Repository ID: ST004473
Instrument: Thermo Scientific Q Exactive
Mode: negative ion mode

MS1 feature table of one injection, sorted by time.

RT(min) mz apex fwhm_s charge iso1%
3.16 173.082 2.4e5 44 - -
3.20 113.025 2.1e5 54 - -
3.20 785.003 1.9e5 21 - -
3.21 233.103 2.8e5 43 - -
3.25 498.325 2.6e5 9 - -
3.26 818.531 5.7e5 46 1 46
3.27 143.071 1.6e6 59 - -
3.27 816.533 1.5e6 47 - -
3.27 864.577 2.8e5 28 - -
3.27 172.106 1.9e5 34 - -
3.28 817.536 7.3e5 46 - -
3.28 844.566 5.1e5 49 - -
3.28 158.082 4.6e5 41 - -
3.28 110.976 2.3e5 24 - -
3.28 886.554 2.0e5 20 - -
3.28 868.563 1.8e5 42 - -
3.29 840.577 5.3e5 27 - -
3.29 203.056 2.6e5 49 - -
3.29 144.870 2.4e5 40 - -
3.30 792.533 6.7e5 45 1 45
3.30 846.563 2.4e5 47 1 47
3.30 277.130 2.2e5 37 - -
3.30 311.127 1.9e5 32 - -
3.30 816.576 2.2e5 26 - -
3.31 178.051 2.7e5 41 - -
3.32 138.020 2.5e5 70 - -
3.34 128.035 5.9e5 47 - -
3.34 88.004 2.0e5 42 - -
3.35 146.867 2.1e5 38 - -
3.35 159.086 2.8e5 38 - -
3.36 92.035 2.7e5 41 - -
3.38 200.932 2.1e5 51 - -
3.40 99.009 2.6e5 47 - -
3.41 845.569 2.9e5 48 - -
3.41 841.581 2.7e5 26 - -
3.47 407.171 2.7e5 17 - -
3.49 868.608 2.3e5 31 - -
3.49 406.168 1.0e6 18 - -
3.50 71.014 1.1e6 31 - -
3.50 85.030 2.0e5 56 - -
3.52 106.041 4.5e5 2 - -
3.53 117.056 3.2e5 55 - -
3.53 217.003 2.1e5 8 - -
3.54 96.922 7.0e5 56 - -
3.54 116.072 6.3e5 45 - -
3.54 210.932 2.2e5 12 - -
3.55 130.087 1.1e6 45 1 8
3.55 116.973 6.8e5 44 - -
3.55 208.935 4.6e5 17 - -
3.55 108.902 2.5e5 72 - -
3.55 118.970 2.2e5 45 - -
3.55 121.031 1.9e5 47 - -
3.56 106.041 3.3e5 2 - -
3.56 120.038 2.0e5 24 - -
3.58 94.981 2.8e5 15 - -
3.60 129.006 2.4e5 22 - -
3.61 179.038 3.5e5 42 - -
3.62 119.017 2.9e5 27 - -
3.66 122.033 1.9e5 79 - -
3.67 219.176 2.8e5 104 - -
3.70 186.104 2.1e5 30 - -
3.70 144.046 1.6e6 23 - -
3.71 155.062 2.1e5 22 - -
3.73 135.045 4.9e5 27 1 11
3.73 396.349 2.8e5 18 - -
3.73 130.066 2.4e5 22 - -
3.75 339.200 6.1e5 21 1 24
3.76 281.249 1.3e6 14 1 20
3.76 269.249 3.7e5 15 - -
3.77 421.227 2.0e5 20 1 26
3.77 325.185 9.2e5 21 1 21
3.77 297.153 5.9e5 21 1 18
3.78 126.905 3.9e5 26 - -
3.79 80.917 8.7e5 12 - -
3.79 106.041 3.6e5 1 - -
3.81 265.148 4.3e5 22 - -
3.81 311.169 1.1e6 20 1 18
3.81 319.241 5.3e5 10 - -
3.81 372.304 3.3e5 18 1 28
3.81 106.041 2.8e5 1 - -
3.81 83.025 2.5e5 12 - -
3.82 291.210 3.1e5 12 - -
3.83 78.919 8.0e5 12 - -
3.83 368.247 2.1e5 15 - -
3.83 117.983 1.8e5 17 - -
3.84 769.503 1.9e5 16 - -
3.84 253.218 6.6e5 15 1 18
3.85 255.197 3.7e5 13 - -
3.85 174.049 3.0e5 19 - -
3.86 161.009 1.4e6 17 - -
3.86 323.091 3.1e5 16 - -
3.86 224.981 2.6e5 16 - -
3.87 248.998 1.3e6 15 1 11
3.87 116.929 3.5e5 23 - -
3.88 241.218 5.6e5 14 - -
3.88 106.041 3.4e5 2 - -
3.90 116.004 3.0e5 56 - -
3.90 224.008 1.8e5 36 - -
3.90 208.986 2.7e5 19 - -
3.91 223.997 1.2e6 9 1 7
3.91 98.949 8.8e5 19 - -
3.91 100.946 2.9e5 19 - -
3.92 227.202 8.9e5 13 - -
3.92 327.486 2.1e5 17 - -
3.92 118.001 2.1e5 39 - -
3.93 287.612 1.8e5 11 - -
3.93 248.080 2.6e5 16 - -
3.94 199.171 7.7e5 11 - -
3.94 148.041 4.0e5 15 - -
3.95 277.130 3.6e5 12 1 16
3.95 245.067 2.5e5 19 - -
3.97 297.244 2.6e5 14 - -
3.97 253.085 5.0e5 16 - -
3.97 357.982 2.2e5 18 - -
3.98 171.139 6.6e5 9 - -
3.99 269.213 4.9e5 9 - -
3.99 299.078 3.1e5 11 - -
3.99 171.030 2.0e5 14 - -
3.99 179.035 2.3e5 9 - -
4.00 177.041 7.7e5 9 - -
4.00 512.269 5.4e5 6 - -
4.00 297.099 3.0e5 7 - -
4.00 299.260 2.5e5 6 - -
4.01 189.041 4.6e5 19 - -
4.01 422.163 2.5e5 3 - -
4.02 201.041 2.5e5 11 - -
4.02 172.041 2.0e5 8 - -
4.02 311.223 2.7e5 5 - -
4.02 193.051 2.3e5 5 - -
4.02 333.092 2.3e5 4 - -
4.03 255.088 1.5e6 8 1 12
4.03 167.035 1.3e6 7 - -
4.03 245.103 1.1e6 6 1 12
4.03 293.176 1.1e6 14 1 19
4.03 229.145 9.3e5 4 - -
4.03 241.108 9.0e5 4 - -
4.03 289.130 8.4e5 12 - -
4.03 301.130 7.3e5 5 - -
4.03 259.083 7.2e5 10 - -
4.03 269.104 7.1e5 4 - -
4.03 287.114 7.1e5 7 - -
4.03 315.146 6.8e5 4 - -
4.03 229.072 6.7e5 6 - -
4.03 273.098 6.4e5 11 - -
4.03 313.166 6.2e5 4 - -
4.03 217.108 6.2e5 7 - -
4.03 507.273 5.9e5 5 1 27
4.03 113.061 5.5e5 6 - -
4.03 299.114 5.1e5 6 - -
4.03 275.150 5.0e5 4 - -
4.03 152.996 4.8e5 6 - -
4.03 285.099 4.6e5 5 - -
4.03 199.061 4.5e5 7 - -
4.03 329.153 4.5e5 14 - -
4.03 395.148 4.3e5 4 - -
4.03 271.228 4.2e5 4 - -
4.03 146.025 4.1e5 27 - -
4.03 357.156 4.1e5 4 - -
4.03 303.109 4.0e5 5 - -
4.03 327.146 4.0e5 4 - -
4.03 317.125 3.9e5 6 - -
4.03 149.061 3.9e5 5 - -
4.03 327.182 3.7e5 4 - -
4.03 163.077 3.6e5 6 - -
4.03 203.056 3.4e5 8 - -
4.03 155.072 3.4e5 5 - -
4.03 87.045 3.3e5 141 - -
4.03 331.140 3.3e5 6 - -
4.03 790.542 3.0e5 3 1 60
4.03 329.125 2.8e5 6 - -
4.03 159.030 2.7e5 16 - -
4.03 343.140 2.6e5 6 - -
4.03 331.177 2.5e5 5 - -
4.03 261.135 2.3e5 5 - -
4.03 369.193 2.3e5 4 - -
4.03 295.059 2.3e5 4 - -
4.03 387.204 2.2e5 3 - -
4.03 325.130 2.2e5 5 - -
4.03 113.025 2.2e5 6 - -
4.03 289.093 2.0e5 10 - -
4.03 281.104 2.0e5 5 - -
4.03 237.077 1.9e5 3 - -
4.03 311.114 1.9e5 6 - -
4.03 141.092 1.9e5 5 - -
4.03 301.093 1.8e5 13 - -
4.03 397.187 1.8e5 3 - -
4.03 309.075 1.8e5 6 - -
4.03 309.172 1.8e5 2 - -
4.03 513.272 1.8e5 6 - -
4.03 109.066 1.8e5 6 - -
4.04 271.119 1.6e6 4 1 15
4.04 844.565 1.5e6 10 - -
4.04 255.161 1.4e6 3 1 14
4.04 265.075 1.4e6 4 - -
4.04 840.533 1.4e6 9 1 54
4.04 145.087 1.3e6 4 - -
4.04 127.040 1.3e6 58 - -
4.04 762.509 1.2e6 7 1 51
4.04 868.608 1.2e6 5 1 63
4.04 227.093 1.2e6 4 1 13
4.04 283.155 1.2e6 3 1 16
4.04 253.145 1.2e6 3 1 15
4.04 143.071 1.0e6 20 - -
4.04 299.150 1.0e6 4 1 18
4.04 239.129 9.4e5 4 - -
4.04 269.176 8.7e5 3 - -
4.04 185.082 8.6e5 5 - -
4.04 202.091 8.3e5 4 - -
4.04 255.124 8.3e5 4 - -
4.04 335.163 8.2e5 4 1 17
4.04 123.045 8.2e5 8 - -
4.04 211.134 8.1e5 4 - -
4.04 271.155 8.1e5 4 1 17
4.04 285.135 8.1e5 4 - -
4.04 285.171 7.6e5 4 - -
4.04 249.127 7.6e5 3 - -
4.04 187.061 7.6e5 7 - -
4.04 201.113 7.4e5 5 - -
4.04 311.127 7.4e5 4 - -
4.04 277.122 7.3e5 4 - -
4.04 185.046 7.1e5 7 - -
4.04 233.103 6.9e5 5 - -
4.04 766.541 6.9e5 7 1 49
4.04 297.171 6.9e5 3 - -
4.04 335.127 6.9e5 4 - -
4.04 313.203 6.7e5 3 - -
4.04 239.093 6.6e5 4 - -
4.04 738.509 6.4e5 7 1 48
4.04 359.172 6.4e5 4 - -
4.04 297.135 6.3e5 4 - -
4.04 343.177 6.3e5 3 - -
4.04 295.096 6.1e5 3 - -
4.04 846.563 6.1e5 10 1 45
4.04 241.031 6.0e5 5 - -
4.04 153.092 6.0e5 4 - -
4.04 287.150 5.8e5 4 - -
4.04 283.119 5.8e5 4 - -
4.04 243.160 5.7e5 4 - -
4.04 243.088 5.7e5 8 - -
4.04 329.161 5.6e5 4 - -
4.04 199.098 5.6e5 6 - -
4.04 315.182 5.5e5 4 - -
4.04 283.192 5.5e5 3 - -
4.04 169.051 5.3e5 5 - -
4.04 112.986 5.3e5 50 - -
4.04 325.106 5.1e5 5 - -
4.04 169.087 5.0e5 6 - -
4.04 269.140 5.0e5 4 - -
4.04 275.114 5.0e5 8 - -
4.04 309.112 4.9e5 4 - -
4.04 125.061 4.9e5 5 - -
4.04 341.197 4.8e5 4 - -
4.04 287.187 4.8e5 3 - -
4.04 99.045 4.5e5 6 - -
4.04 271.192 4.5e5 4 - -
4.04 369.169 4.3e5 3 - -
4.04 313.131 4.3e5 5 - -
4.04 319.132 4.3e5 3 - -
4.04 173.082 4.2e5 5 - -
4.04 341.161 4.2e5 3 - -
4.04 411.348 4.2e5 3 - -
4.04 141.056 4.1e5 7 - -
4.04 265.085 4.1e5 4 - -
4.04 159.103 4.0e5 5 - -
4.04 892.608 4.0e5 4 1 48
4.04 267.064 3.9e5 5 - -
4.04 868.563 3.9e5 7 1 63
4.04 291.137 3.9e5 3 - -
4.04 357.193 3.8e5 4 - -
4.04 311.151 3.8e5 3 - -
4.04 345.156 3.8e5 5 - -
4.04 337.107 3.7e5 4 - -
4.04 281.140 3.7e5 4 - -
4.04 325.203 3.6e5 4 - -
4.04 381.133 3.6e5 6 - -
4.04 355.213 3.5e5 3 - -
4.04 866.589 3.5e5 5 - -
4.04 343.213 3.4e5 4 - -
4.04 349.179 3.4e5 3 - -
4.04 321.111 3.4e5 4 - -
4.04 253.108 3.4e5 4 - -
4.04 225.114 3.3e5 4 - -
4.04 299.127 3.3e5 3 - -
4.04 357.229 3.3e5 4 - -
4.04 325.167 3.3e5 4 - -
4.04 225.077 3.3e5 4 - -
4.04 285.207 3.3e5 3 - -
4.04 307.132 3.2e5 4 - -
4.04 365.137 3.1e5 4 - -
4.04 271.083 3.1e5 10 - -
4.04 211.098 3.0e5 4 - -
4.04 301.166 3.0e5 4 - -
4.04 289.122 2.9e5 4 - -
4.04 327.218 2.9e5 3 - -
4.04 301.202 2.9e5 3 - -
4.04 313.239 2.8e5 4 - -
4.04 263.142 2.8e5 3 - -
4.04 371.208 2.7e5 4 - -
4.04 351.158 2.7e5 3 - -
4.04 329.197 2.7e5 4 - -
4.04 311.187 2.7e5 4 - -
4.04 315.109 2.7e5 7 - -
4.04 173.118 2.7e5 3 - -
4.04 373.188 2.7e5 3 - -
4.04 355.177 2.7e5 5 - -
4.04 349.142 2.6e5 3 - -
4.04 245.140 2.6e5 4 - -
4.04 209.155 2.5e5 3 - -
4.04 153.056 2.5e5 6 - -
4.04 555.274 2.4e5 5 - -
4.04 341.234 2.4e5 10 - -
4.04 367.117 2.3e5 5 - -
4.04 175.061 2.3e5 5 - -
4.04 377.137 2.3e5 3 - -
4.04 371.171 2.3e5 5 - -
4.04 393.169 2.3e5 3 - -
4.04 349.106 2.3e5 4 - -
4.04 251.124 2.3e5 3 - -
4.04 111.045 2.2e5 6 - -
4.04 155.108 2.2e5 6 - -
4.04 297.207 2.2e5 4 - -
4.04 370.305 2.2e5 3 - -
4.04 303.145 2.2e5 5 - -
4.04 261.098 2.2e5 7 - -
4.04 339.182 2.2e5 3 - -
4.04 319.096 2.2e5 4 - -
4.04 357.169 2.2e5 3 - -
4.04 231.124 2.1e5 5 - -
4.04 267.090 2.1e5 4 - -
4.04 125.097 2.1e5 5 - -
4.04 281.176 2.1e5 3 - -
4.04 323.164 2.1e5 2 - -
4.04 363.122 2.0e5 5 - -
4.04 211.061 2.0e5 7 - -
4.04 139.077 2.0e5 5 - -
4.04 277.109 2.0e5 4 - -
4.04 385.189 2.0e5 4 - -
4.04 167.071 1.9e5 6 - -
4.04 387.167 1.9e5 6 - -
4.04 333.193 1.9e5 3 - -
4.04 401.219 1.9e5 3 - -
4.04 379.189 1.9e5 3 - -
4.04 399.203 1.9e5 4 - -
4.04 291.065 1.8e5 8 - -
4.04 361.142 1.8e5 3 - -
4.04 439.175 1.8e5 4 - -
4.04 263.150 1.8e5 3 - -
4.04 319.169 1.8e5 4 - -
4.04 409.164 1.8e5 4 - -
4.04 111.082 1.8e5 5 - -
4.04 199.134 1.6e6 3 1 13
4.04 227.129 1.3e6 4 1 14
4.04 185.118 1.2e6 4 1 13
4.04 197.082 9.8e5 5 - -
4.04 279.101 6.9e5 4 - -
4.04 293.080 6.4e5 4 - -
4.04 307.096 5.8e5 4 - -
4.04 379.153 5.2e5 3 - -
4.04 229.181 4.9e5 3 - -
4.04 293.117 4.8e5 4 - -
4.04 183.066 4.2e5 11 - -
4.04 131.071 4.0e5 6 - -
4.04 351.122 3.5e5 5 - -
4.04 217.072 3.5e5 8 - -
4.04 226.122 3.2e5 4 - -
4.04 183.103 2.8e5 6 - -
4.04 323.127 2.8e5 3 - -
4.04 267.101 2.5e5 3 - -
4.04 211.038 2.5e5 12 - -
4.04 321.148 2.5e5 3 - -
4.04 291.101 2.5e5 3 - -
4.04 333.148 2.4e5 3 - -
4.04 225.150 2.3e5 3 - -
4.04 385.297 2.3e5 5 - -
4.04 295.077 2.2e5 4 - -
4.04 377.173 2.2e5 4 - -
4.04 337.123 2.1e5 3 - -
4.04 327.255 2.1e5 4 - -
4.04 305.080 2.0e5 5 - -
4.04 154.993 1.9e5 5 - -
4.04 393.205 1.9e5 3 - -
4.04 367.153 1.9e5 4 - -
4.04 305.153 1.9e5 3 - -
4.04 265.049 1.8e5 5 - -
4.04 393.133 1.8e5 4 - -
4.05 267.124 3.0e5 4 - -
4.05 315.254 2.1e5 4 - -
4.05 275.106 2.1e5 3 - -
4.05 287.223 2.1e5 3 - -
4.05 231.088 1.5e6 7 1 12
4.05 369.301 8.9e5 4 - -
4.05 201.077 6.3e5 7 - -
4.05 383.317 4.7e5 4 - -
4.05 281.080 3.3e5 4 - -
4.05 197.118 2.6e5 4 - -
4.05 317.161 2.1e5 5 - -
4.05 325.143 2.0e5 4 - -
4.05 250.166 1.9e5 3 - -
4.06 817.536 1.3e6 9 1 77
4.06 864.576 1.2e6 6 1 52
